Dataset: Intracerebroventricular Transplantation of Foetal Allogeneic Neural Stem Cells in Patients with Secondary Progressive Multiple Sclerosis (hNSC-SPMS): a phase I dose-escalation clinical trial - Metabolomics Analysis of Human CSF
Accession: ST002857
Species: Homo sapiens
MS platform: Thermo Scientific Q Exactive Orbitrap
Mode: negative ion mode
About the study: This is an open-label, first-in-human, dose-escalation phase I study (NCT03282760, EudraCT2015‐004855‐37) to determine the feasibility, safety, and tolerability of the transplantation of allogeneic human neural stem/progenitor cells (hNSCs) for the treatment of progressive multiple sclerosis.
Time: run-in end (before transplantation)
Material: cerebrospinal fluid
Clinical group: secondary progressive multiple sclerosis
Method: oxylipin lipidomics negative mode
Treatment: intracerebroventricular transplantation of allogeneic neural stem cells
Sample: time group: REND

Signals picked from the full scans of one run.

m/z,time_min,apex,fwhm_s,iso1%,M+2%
199.1084,0.06,2.1e4,8,-,-
290.9406,0.08,2.1e4,4,-,-
322.8873,0.08,2.2e4,4,-,-
122.0600,0.10,2.2e4,16,-,-
166.9235,0.10,2.2e4,4,-,-
267.0727,0.11,2.3e4,9,-,-
132.0445,0.11,2.2e4,20,-,-
391.0735,0.13,2.2e4,6,-,-
275.1517,0.13,2.1e4,12,-,-
168.8891,0.16,2.1e4,6,-,-
261.8514,0.17,2.2e4,19,-,-
215.1287,0.18,2.6e4,24,-,-
244.1205,0.18,2.2e4,6,-,-
238.1198,0.20,2.5e4,15,-,-
266.8647,0.20,2.5e4,7,-,-
217.8653,0.20,2.2e4,4,-,-
162.9326,0.20,2.1e4,6,-,-
158.0716,0.22,2.4e4,11,-,-
125.8983,0.22,2.2e4,14,-,-
110.0600,0.22,2.2e4,8,-,-
156.0770,0.22,2.3e4,8,-,-
266.1515,0.24,2.2e4,7,-,-
195.8105,0.24,2.1e4,7,-,-
267.0726,0.26,2.1e4,8,-,-
252.1356,0.26,2.4e4,15,-,-
283.2647,0.26,2.2e4,5,-,-
239.1402,0.27,2.1e4,7,-,-
122.0237,0.28,2.2e4,14,-,-
131.0355,0.29,9.2e4,16,-,-
204.9659,0.30,2.6e4,18,-,-
447.0833,0.30,2.1e4,4,-,-
227.9125,0.30,2.1e4,6,-,-
237.9243,0.32,2.1e4,8,-,-
210.9497,0.34,2.2e4,4,-,-
195.8105,0.34,2.2e4,3,-,-
300.0055,0.34,2.1e4,4,-,-
199.1084,0.34,2.2e4,8,-,-
223.1199,0.35,2.7e4,16,-,-
244.1204,0.35,2.6e4,11,-,-
227.0936,0.35,2.4e4,13,-,-
232.1202,0.36,2.4e4,16,-,-
274.1315,0.36,2.3e4,14,-,-
204.0776,0.37,3.7e4,25,-,-
595.1217,0.37,2.3e4,3,-,-
245.1044,0.37,3.7e4,31,-,-
225.0015,0.37,2.3e4,6,-,-
201.0777,0.38,7.5e4,16,-,-
122.0712,0.39,2.7e4,22,-,-
110.0348,0.39,1.4e5,27,-,-
104.0421,0.39,3.9e4,15,-,-
198.0780,0.39,3.9e4,19,-,-
218.0681,0.39,2.8e4,7,-,-
115.0290,0.39,2.7e4,10,-,-
174.0773,0.39,2.7e4,23,-,-
181.0725,0.39,2.6e4,10,-,-
171.9332,0.39,2.2e4,7,-,-
206.0680,0.39,2.1e4,5,-,-
190.0729,0.40,4.5e4,11,-,-
158.0715,0.40,3.2e4,16,-,-
167.0456,0.40,3.0e4,10,-,-
162.0778,0.40,2.6e4,7,-,-
147.0304,0.40,2.6e4,10,-,-
258.1000,0.40,2.4e4,5,-,-
223.0835,0.40,2.2e4,2,-,-
149.0459,0.41,9.7e4,16,-,-
193.0726,0.41,6.9e4,13,-,-
205.0727,0.41,6.6e4,11,-,-
176.0459,0.41,5.1e4,14,-,-
228.0890,0.41,4.3e4,16,-,-
232.0839,0.41,3.6e4,10,-,-
204.0887,0.41,3.6e4,15,-,-
153.0297,0.41,3.2e4,10,-,-
180.0408,0.41,2.7e4,6,-,-
249.0996,0.41,2.5e4,9,-,-
213.0883,0.41,2.5e4,11,-,-
158.0458,0.41,2.1e4,7,-,-
134.0349,0.41,2.9e5,19,7,-
163.0617,0.41,2.4e5,17,-,-
189.0776,0.41,1.1e5,18,-,-
166.0614,0.41,1.1e5,17,-,-
155.0454,0.41,5.7e4,17,-,-
214.0732,0.41,5.2e4,11,-,-
158.0352,0.41,4.4e4,14,-,-
135.0190,0.41,4.0e4,11,-,-
230.1046,0.41,4.0e4,23,-,-
183.0669,0.41,3.8e4,15,-,-
213.0778,0.41,3.4e4,13,-,-
129.0295,0.41,3.4e4,14,-,-
246.0998,0.41,3.2e4,10,-,-
169.0510,0.41,2.5e4,9,-,-
159.0304,0.41,2.5e4,9,-,-
229.0841,0.41,2.4e4,5,-,-
121.0589,0.41,2.3e4,16,-,-
143.0352,0.41,2.3e4,9,-,-
212.0937,0.41,2.3e4,9,-,-
122.0348,0.42,2.9e5,16,-,-
191.0569,0.42,5.8e4,11,-,-
203.0571,0.42,4.4e4,10,-,-
188.0572,0.42,3.6e4,11,-,-
196.0723,0.42,3.5e4,13,-,-
